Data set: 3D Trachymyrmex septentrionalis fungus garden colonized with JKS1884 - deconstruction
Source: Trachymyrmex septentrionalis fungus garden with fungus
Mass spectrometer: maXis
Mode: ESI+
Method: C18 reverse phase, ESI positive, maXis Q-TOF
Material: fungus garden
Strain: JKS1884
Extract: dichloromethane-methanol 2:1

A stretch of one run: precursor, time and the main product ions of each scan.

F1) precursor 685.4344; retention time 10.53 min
strong (>30%): 615.4954 616.4988 685.4354
medium (5-30%): 617.4981
weak (<5%): 123.0349 207.1451 239.2317 274.1794 313.2489 313.2882 314.2788 337.2382 337.2719 615.3844

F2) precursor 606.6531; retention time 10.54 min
strong (>30%): 606.6523
medium (5-30%): 267.2687 323.3271
weak (<5%): 150.1438 284.2972 284.3312 322.3454 324.3672 326.3809 340.3976 352.3522 352.4096 603.5289 604.6569

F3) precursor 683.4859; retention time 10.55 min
strong (>30%): 615.4929 616.4990
medium (5-30%): 495.2732 617.5046
weak (<5%): 337.2696 607.3816 680.7280 681.5568

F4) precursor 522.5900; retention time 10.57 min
strong (>30%): 522.5963
medium (5-30%): 239.2411 268.3008 270.3182 296.3264 520.5829
weak (<5%): 267.2715 270.2799 328.3524 336.3616 352.3561 354.3712 370.3727 520.5026

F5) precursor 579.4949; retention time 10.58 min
strong (>30%): 579.4968
medium (5-30%): 300.3260
weak (<5%): 111.1145 268.2691 268.2941 270.3187 284.3359 295.2984 298.3124 299.2952 301.3312 312.3581 327.3757 576.6412

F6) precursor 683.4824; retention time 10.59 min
strong (>30%): 615.4984 616.4976
medium (5-30%): 313.2719 337.2686 495.2599 617.5062
weak (<5%): 195.1040 299.0545 303.2364 356.3984 359.2571 382.1974

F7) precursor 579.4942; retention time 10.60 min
strong (>30%): 579.4938
weak (<5%): 177.0514 267.2677 270.3143 284.3254 295.3031 300.3229 301.3310 324.3356 326.3769 563.6375 576.5884 576.6413 577.6481

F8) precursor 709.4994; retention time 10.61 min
strong (>30%): 551.3306 607.3943 641.5085 642.5198
medium (5-30%): 300.3204 360.2557 439.1984 495.2594 496.2676 552.3254 608.3926 643.5085 663.4531 664.4620

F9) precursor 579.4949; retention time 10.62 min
strong (>30%): 579.4952
medium (5-30%): 300.3253
weak (<5%): 268.2704 268.2944 270.3230 282.3037 296.3352 298.3122 324.3635 326.3770 340.4065 576.5991 576.6403 577.6423

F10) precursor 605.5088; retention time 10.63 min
strong (>30%): 605.5091
weak (<5%): 141.1629 267.2681 284.2910 284.3271 296.3243 323.3250 324.3431 328.3598 352.3928 354.3846 433.3141 437.3081 590.6335

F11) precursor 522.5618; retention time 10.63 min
strong (>30%): 522.5608
medium (5-30%): 268.2975 270.3186 296.3302 352.3580 370.3678 520.5779
weak (<5%): 239.2421 267.2673 270.2798 284.3406 354.3742 371.3694 506.5456

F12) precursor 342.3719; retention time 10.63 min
strong (>30%): 272.2938 340.3900
medium (5-30%): 105.0728 166.9871 172.9848 187.1635 189.9401 206.0126 254.2797 256.2628 273.2963 311.3456 340.1927 340.3486

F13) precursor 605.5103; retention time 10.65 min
strong (>30%): 605.5123
medium (5-30%): 323.3262
weak (<5%): 133.9777 267.2246 267.2719 284.2916 284.3249 296.3321 338.3713 354.2530 590.6606 602.5435 603.5452 603.6091

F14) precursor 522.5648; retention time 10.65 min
strong (>30%): 522.5634
medium (5-30%): 239.2354 267.2656 268.2981 270.3117 520.5868
weak (<5%): 270.2783 296.3275 298.3123 338.3674 352.3546 354.3730 370.3643 520.5357

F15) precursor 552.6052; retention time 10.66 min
strong (>30%): 296.3301 356.3871 550.6194 552.6038
medium (5-30%): 267.2673 284.3304 297.3276 300.3283 357.3836 534.5955 535.5908
weak (<5%): 270.3269 298.3039 300.2907

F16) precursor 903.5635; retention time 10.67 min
strong (>30%): 492.2527 520.2452 521.2493 606.2816 607.2817 903.5599
medium (5-30%): 460.2298 505.2223 519.2377 548.2756 575.2595 885.5511 886.5611 887.5620

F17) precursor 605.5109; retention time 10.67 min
strong (>30%): 605.5107
medium (5-30%): 267.2713 323.3306
weak (<5%): 161.1327 211.0931 284.3289 296.3277 298.3037 324.3286 352.3958 354.4118 590.6489 603.3985 603.4493

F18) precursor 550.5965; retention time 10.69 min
strong (>30%): 267.2687 296.3286 550.5983
medium (5-30%): 95.0861 268.2676 270.3143 284.3297 297.3355 300.3263 356.3828 534.5967 548.5944
weak (<5%): 298.3118 535.6002

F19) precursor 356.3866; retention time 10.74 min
strong (>30%): 354.4081
medium (5-30%): 226.2569 338.3798 356.3903
weak (<5%): 228.2694 244.2610 245.2672

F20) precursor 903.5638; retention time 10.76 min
strong (>30%): 575.2621 661.3017 662.3024
medium (5-30%): 515.2425 516.2433 547.2712 576.2694 577.2651 593.2668 663.3033 871.5355 903.5673
weak (<5%): 473.2389 660.2950

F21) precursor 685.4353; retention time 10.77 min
strong (>30%): 685.4389
medium (5-30%): 224.2320 323.1383 505.3416 506.3517 683.6104
weak (<5%): 323.0537 325.1428 336.1121 383.2528 430.9985 659.3359 682.5258 683.4719

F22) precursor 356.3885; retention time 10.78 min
strong (>30%): 354.4076
medium (5-30%): 282.3123 310.3541 356.3869
weak (<5%): 224.1203 254.2860

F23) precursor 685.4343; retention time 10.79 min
strong (>30%): 685.4345
medium (5-30%): 323.1463 505.3517 683.6089
weak (<5%): 123.0405 135.9670 193.1568 196.1935 247.2368 263.2609 281.2405 315.1786 506.3312 682.6734

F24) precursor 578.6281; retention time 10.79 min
strong (>30%): 578.6230
medium (5-30%): 268.2938 270.3164 284.3322 295.2997 296.3330 300.3247 323.3278 326.3846 576.6374
weak (<5%): 267.2673 271.3276 324.3666 340.4040

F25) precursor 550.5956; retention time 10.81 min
strong (>30%): 296.3290 550.5951
medium (5-30%): 267.2686 268.2715 284.3318 297.3313 356.3867 548.5709 548.6129
weak (<5%): 211.2043 221.0818 282.3087 338.3820 534.6024

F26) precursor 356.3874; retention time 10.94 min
strong (>30%): 300.3248
medium (5-30%): 282.3155 301.3275 354.4083
weak (<5%): 310.3443

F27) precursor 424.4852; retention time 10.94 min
strong (>30%): 424.4855
medium (5-30%): 300.3240
weak (<5%): 200.2385 254.2844 256.3042 272.2998 282.3130 283.3200 284.3315 301.3251 309.1293 340.3857 354.3721 422.4767

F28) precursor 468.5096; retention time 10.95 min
strong (>30%): 272.2956 296.2950 300.3232 314.3056 466.5331
medium (5-30%): 273.2972 280.2972 297.2980 298.3120 301.3262 315.3142 340.3926 356.3816 468.5165

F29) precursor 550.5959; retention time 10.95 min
strong (>30%): 296.3295 550.5977
medium (5-30%): 267.2672 297.3407 356.3825 548.6163
weak (<5%): 268.2644 270.3170 282.3089 284.3235 298.3454 300.3250 357.3922 534.5962

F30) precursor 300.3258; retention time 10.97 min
strong (>30%): 298.3463 300.3236
medium (5-30%): 121.1052 282.2829 282.3165 298.3076
weak (<5%): 100.1147 156.1819 175.0423

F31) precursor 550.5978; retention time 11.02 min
strong (>30%): 550.5929
medium (5-30%): 267.2663 284.3306 296.3322 300.3243 356.3867 534.5954 548.5692 548.6110
weak (<5%): 270.3153 285.3347 297.3316 298.3241 357.3891

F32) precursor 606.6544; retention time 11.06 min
strong (>30%): 606.6522
medium (5-30%): 267.2689
weak (<5%): 250.2530 268.2988 296.3291 322.2752 323.3301 324.3294 328.3552 340.3898 352.3594 352.3903 590.6567 604.6348

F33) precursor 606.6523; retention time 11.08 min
strong (>30%): 606.6555
medium (5-30%): 267.2716 323.3307 604.6449
weak (<5%): 95.0870 282.3124 284.2957 284.3273 296.3264 297.3297 328.3596 340.3838 352.3927 590.6618

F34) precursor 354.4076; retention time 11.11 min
strong (>30%): 354.4077
medium (5-30%): 300.3269 310.3436
weak (<5%): 161.0709 170.1095 226.2595 282.2891 282.3162 296.3304

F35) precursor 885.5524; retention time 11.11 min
strong (>30%): 757.5960 885.5519
medium (5-30%): 377.2771 391.2731 447.3448 501.3480 502.3951 573.4796 575.2401 613.4919 756.6279 758.5820 825.5426 828.5550

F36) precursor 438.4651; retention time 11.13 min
strong (>30%): 338.3757 438.4628
medium (5-30%): 98.0967 186.2218 196.2100 202.2157 241.2799 242.2263 265.9995 284.3221 312.3592 314.0537 353.3946 436.4790

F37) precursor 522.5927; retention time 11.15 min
strong (>30%): 522.5928
medium (5-30%): 267.2708 268.3023 270.3160 323.3299 520.5764
weak (<5%): 239.2374 254.2840 256.2959 270.2805 271.3219 284.3390 296.3245 324.3413

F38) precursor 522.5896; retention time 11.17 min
strong (>30%): 522.5929
medium (5-30%): 284.3260 323.3277 520.5722
weak (<5%): 153.0885 239.2307 240.2369 256.2887 268.3028 270.3205 296.3278 324.3372 504.5601 506.5742

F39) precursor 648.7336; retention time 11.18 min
strong (>30%): 648.7323
medium (5-30%): 111.1163 191.1048 311.2916 410.4336 646.7095
weak (<5%): 115.9633 135.1126 301.1332 310.3232 328.3791 389.1753 412.4881 646.7472

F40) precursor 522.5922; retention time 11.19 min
strong (>30%): 522.5938
medium (5-30%): 520.5901
weak (<5%): 99.1216 239.2365 242.2800 256.3047 267.2649 268.3031 270.3115 272.2957 284.3230 296.3290 323.3307 506.5700

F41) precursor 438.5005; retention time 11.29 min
strong (>30%): 438.5005
medium (5-30%): 107.0875 193.1185 202.2231 214.2572 270.3175 291.1948 298.2988 300.3228 338.3814 339.3763 340.3938 354.3654 436.4823

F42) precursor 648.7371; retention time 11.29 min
strong (>30%): 209.1190 282.3081 284.2978 340.3484 340.3868 341.3932 483.4333 646.7186
medium (5-30%): 310.3157 313.3712 367.1849 410.4445 630.6528 632.6752

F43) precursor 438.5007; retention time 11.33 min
strong (>30%): 438.5010
medium (5-30%): 253.1039 268.2883 270.2979 270.3219 284.3332 286.3020 306.0829 338.3829 340.3954 381.4162 384.4019 436.4467 436.4942

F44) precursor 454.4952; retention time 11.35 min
strong (>30%): 452.5157
medium (5-30%): 122.0985 199.0303 200.2342 254.2867 256.3022 282.3166 283.3270 284.3255 285.3297 300.3247 338.3717 339.3853
weak (<5%): 301.3258

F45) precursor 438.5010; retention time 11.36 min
strong (>30%): 438.4985
medium (5-30%): 157.0690 160.1631 164.9923 186.2220 280.1699 303.1220 311.0642 338.3788 340.3461 340.3910 351.1450 354.3718 436.4814

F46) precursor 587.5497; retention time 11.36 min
strong (>30%): 587.5428
medium (5-30%): 95.0674 95.0795 270.3123 310.3072 339.3920 584.6080
weak (<5%): 137.1335 312.3318 519.2715

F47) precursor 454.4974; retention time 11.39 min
strong (>30%): 452.5169
medium (5-30%): 254.2822 282.3196 284.3294 300.3247 312.3572 340.3895 356.3873
weak (<5%): 156.1383 209.0770 338.3843 366.4150 368.3892 452.4450

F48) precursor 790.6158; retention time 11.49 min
strong (>30%): 722.6262
medium (5-30%): 420.2681 723.6282 724.6356
weak (<5%): 421.2702

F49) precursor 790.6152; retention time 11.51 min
strong (>30%): 722.6266 723.6282
medium (5-30%): 420.2661 724.6371
weak (<5%): 421.2703

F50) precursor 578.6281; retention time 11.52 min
strong (>30%): 578.6234
medium (5-30%): 270.3160 296.3492 300.3250 324.3640 326.3798 576.6344
weak (<5%): 268.2985 269.3077 282.3164 283.3166 284.3353 299.3518 562.6343

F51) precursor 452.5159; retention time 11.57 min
strong (>30%): 452.5152
medium (5-30%): 300.3236 338.3744 450.4965
weak (<5%): 95.0895 128.1078 229.9956 237.1418 284.3298 339.3771 340.3902 366.4082 367.4163 450.2666

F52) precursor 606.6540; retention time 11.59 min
strong (>30%): 606.6511
medium (5-30%): 328.3561 604.6641
weak (<5%): 267.2757 268.2730 282.3141 284.3300 296.3252 298.3423 329.3575 340.3894 353.3903 354.3748 604.6214

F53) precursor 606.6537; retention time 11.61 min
strong (>30%): 606.6537
medium (5-30%): 267.2749 323.3300
weak (<5%): 151.0478 284.3247 285.3338 298.3051 324.3316 326.3726 328.3565 340.4002 352.3919 590.6511 604.6464

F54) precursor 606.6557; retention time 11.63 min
strong (>30%): 606.6518
medium (5-30%): 323.3268
weak (<5%): 165.1689 267.2690 282.3149 284.3359 296.3300 300.3263 324.3254 328.3557 352.3465 590.6460 604.6364 604.6699

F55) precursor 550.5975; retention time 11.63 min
strong (>30%): 267.2652 268.2702 284.3303 296.3301 297.3341 314.3035 356.3830 534.6023
medium (5-30%): 109.1049 242.2814 338.3721 532.5789 535.5881 548.5952

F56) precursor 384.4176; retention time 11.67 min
strong (>30%): 254.2843 256.2991 272.2928
medium (5-30%): 118.1238 151.1397 198.2235 226.2578 240.2747 255.2822 257.3042 273.2958 382.4013 382.4353 384.4192

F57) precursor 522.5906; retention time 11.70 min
strong (>30%): 522.5950
medium (5-30%): 268.2978 520.5811
weak (<5%): 239.2414 267.2669 270.2771 270.3139 272.2977 296.3322 297.3365 310.3404 323.3368 338.3691 506.5645

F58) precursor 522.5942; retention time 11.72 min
strong (>30%): 522.5887
medium (5-30%): 268.2945 270.3165
weak (<5%): 214.2519 239.2149 241.2381 255.2319 256.2943 267.2647 272.2854 282.3080 296.3373 507.5575 520.5780

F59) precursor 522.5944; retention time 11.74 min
strong (>30%): 522.5895
medium (5-30%): 239.2405 268.2971 520.5785
weak (<5%): 109.1045 254.2902 269.3033 270.3123 282.3100 284.3180 296.3322 298.3157 506.5576 507.5881

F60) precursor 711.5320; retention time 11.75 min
strong (>30%): 433.3058 711.5284
medium (5-30%): 393.3052 434.3083 435.3185 451.3246 474.3776
weak (<5%): 161.0950 171.0553 496.2705 694.5162

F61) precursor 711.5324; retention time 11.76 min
strong (>30%): 433.3061 434.3093 711.5294
weak (<5%): 435.3177 472.3558 474.3859

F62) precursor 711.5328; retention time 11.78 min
strong (>30%): 433.3047 434.3113 711.5362
medium (5-30%): 435.3118
weak (<5%): 173.0933 236.1407 379.3160 474.3763 475.3742 693.5222 709.5947

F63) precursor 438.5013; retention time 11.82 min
strong (>30%): 438.5006
medium (5-30%): 115.9656 256.3011 271.3221 315.1563
weak (<5%): 130.1582 207.1532 229.0831 293.1978 303.1225

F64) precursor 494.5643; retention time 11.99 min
strong (>30%): 300.3260 494.5633
medium (5-30%): 99.1224 100.0375 184.2096 226.8903 268.3024 282.3097 284.3343 301.3313 324.3152 342.3360 408.4598 492.5706

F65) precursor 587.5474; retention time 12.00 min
strong (>30%): 587.5464
medium (5-30%): 121.0623 153.0572 155.1831 177.1612 221.1120 236.2074 267.2668 284.3283 296.3347 340.3901 401.2643 584.6182 585.4023

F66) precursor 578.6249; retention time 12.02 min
strong (>30%): 578.6273
medium (5-30%): 270.3195 284.3347 295.3061 300.3282 326.3775 576.6481
weak (<5%): 96.0848 226.8754 296.3262 301.3363 327.3479 327.3751 576.5751

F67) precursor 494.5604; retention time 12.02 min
strong (>30%): 494.5657
medium (5-30%): 242.2831 284.3354 300.3236 301.3282 324.3306 338.3712 354.3622 492.5472
weak (<5%): 211.2089 282.3100 342.3322 356.3914 370.3733

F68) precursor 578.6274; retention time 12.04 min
strong (>30%): 578.6255
medium (5-30%): 267.2723 282.3182 295.2992 300.3276 323.3236 326.3781 562.6281 576.6397
weak (<5%): 112.1220 270.3181 296.3388 324.3603 352.3882

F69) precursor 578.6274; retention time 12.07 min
strong (>30%): 578.6271
medium (5-30%): 270.3163 296.3337 300.3303 324.3575 576.6376
weak (<5%): 282.3121 284.3286 295.2980 300.2985 301.3387 312.3161 326.3812 352.3935

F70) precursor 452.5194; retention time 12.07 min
strong (>30%): 300.3260 452.5193
medium (5-30%): 200.2416
weak (<5%): 176.0303 240.2632 282.3052 284.3237 285.3549 300.2836 328.3560 329.3603 366.4070 384.4205 450.5052

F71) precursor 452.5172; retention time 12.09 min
strong (>30%): 300.3262 452.5167
medium (5-30%): 301.3331 450.5005
weak (<5%): 167.0656 200.2384 282.3148 284.3302 307.8302 328.3645 329.3595 336.7625 338.3784 366.4040

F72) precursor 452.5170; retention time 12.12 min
strong (>30%): 300.3250 452.5190
medium (5-30%): 284.3359 301.3304
weak (<5%): 175.0371 192.1038 228.2601 270.3117 287.8279 318.7965 328.3600 343.8203 433.0148 450.5130

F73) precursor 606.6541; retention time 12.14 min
strong (>30%): 606.6532
medium (5-30%): 267.2669 323.3323 604.6400
weak (<5%): 111.1191 270.3137 284.3276 296.3328 298.3148 324.3624 328.3593 590.6143 591.6593 603.4019

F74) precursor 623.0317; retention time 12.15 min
strong (>30%): 477.9892 540.0068 558.0164 623.0308
medium (5-30%): 331.9546 351.9614 353.9591 393.9695 413.9776 415.9750 455.9850 475.9911 541.0045 620.7062

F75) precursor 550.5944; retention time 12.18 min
strong (>30%): 550.5981
medium (5-30%): 267.2689 284.3300 296.3300 297.3319 548.6111
weak (<5%): 268.2740 268.3061 285.3379 300.3238 386.7859 534.5889 535.5567 548.5748

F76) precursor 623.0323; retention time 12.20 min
strong (>30%): 477.9890 540.0060 558.0189 623.0320
medium (5-30%): 289.9435 331.9543 351.9617 393.9708 413.9767 415.9715 455.9875 475.9961 541.0088 620.7089

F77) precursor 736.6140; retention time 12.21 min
strong (>30%): 226.9527 236.1491 474.3761 736.6149
medium (5-30%): 120.9688 144.1056 158.9640 164.0089 456.3640 475.3754 480.3705 498.3818 499.3820 599.5055

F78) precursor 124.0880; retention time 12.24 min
strong (>30%): 124.0881
medium (5-30%): 107.0611 122.0938
weak (<5%): 106.0664 122.0629

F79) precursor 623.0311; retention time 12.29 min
strong (>30%): 477.9881 540.0044 558.0161 623.0325
medium (5-30%): 331.9545 351.9590 393.9682 395.9741 413.9763 415.9732 455.9873 475.9908 541.0137 559.0225

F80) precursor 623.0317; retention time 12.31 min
strong (>30%): 477.9890 540.0059 558.0183 623.0325
medium (5-30%): 226.9511 289.9416 331.9512 351.9591 393.9703 413.9756 415.9696 455.9875 475.9908 541.0056

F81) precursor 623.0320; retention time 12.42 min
strong (>30%): 477.9883 540.0062 558.0172 623.0322
medium (5-30%): 289.9426 331.9520 351.9582 393.9705 413.9778 415.9722 455.9874 457.9812 475.9940 541.0093

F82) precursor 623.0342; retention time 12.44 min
strong (>30%): 477.9893 540.0062 558.0182 623.0325
medium (5-30%): 289.9432 331.9542 351.9600 393.9706 413.9766 415.9708 455.9874 457.9801 475.9938 541.0093

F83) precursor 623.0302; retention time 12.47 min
strong (>30%): 477.9881 540.0059 558.0186 623.0327
medium (5-30%): 289.9438 331.9526 351.9598 393.9696 413.9752 415.9709 455.9867 457.9812 475.9928 541.0069

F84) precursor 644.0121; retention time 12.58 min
strong (>30%): 602.0222 644.0092
medium (5-30%): 266.9070 282.8839 343.7976 494.0390 495.2064 521.9979 540.0159 603.0307
weak (<5%): 248.8910 258.9717 518.6794 637.9489

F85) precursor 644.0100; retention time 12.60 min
strong (>30%): 644.0104
medium (5-30%): 191.9587 250.9411 442.6932 442.7869 487.6625 541.0029 602.0238 621.9940
weak (<5%): 264.8835 491.7349 582.0250 603.0087 609.8254

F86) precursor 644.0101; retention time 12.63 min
strong (>30%): 602.0242 644.0105
medium (5-30%): 250.9385 337.2026 487.6679 500.7816 540.0231 540.5332 560.7180 582.0189 622.0279 623.0319 631.5060 641.0055

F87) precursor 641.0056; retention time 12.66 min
strong (>30%): 602.0238
medium (5-30%): 230.2823 232.9255 238.9158 280.9786 501.9823 519.1925 533.3651 561.2644 582.0192 585.6550 603.0218 622.0196 641.0021

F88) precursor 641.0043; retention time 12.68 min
strong (>30%): 602.0262
medium (5-30%): 266.9075 461.7699 478.0008 515.3611 526.7560 538.0325 562.0042 582.0305 603.0278 604.0375 616.7261 622.0371 641.0106

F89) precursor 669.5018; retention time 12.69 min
strong (>30%): 602.0267 622.0319
medium (5-30%): 477.9932 539.9988 623.0312 641.5216 648.9901
weak (<5%): 95.0889 289.9293 427.9461 582.0211 601.0419 603.0379 640.4877

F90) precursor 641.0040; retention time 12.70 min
strong (>30%): 602.0204
medium (5-30%): 478.0362 517.9994 540.0101 556.5344 582.0268 603.0225 622.0273 637.9663 641.0005
weak (<5%): 110.0612 455.9887 489.5646 567.3843

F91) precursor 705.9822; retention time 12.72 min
strong (>30%): 602.0164 644.0140 705.9862
medium (5-30%): 540.0090 551.1463 598.4313 603.0017 603.0391 622.0329 623.0332 645.0234 646.0347 685.9711
weak (<5%): 325.0980
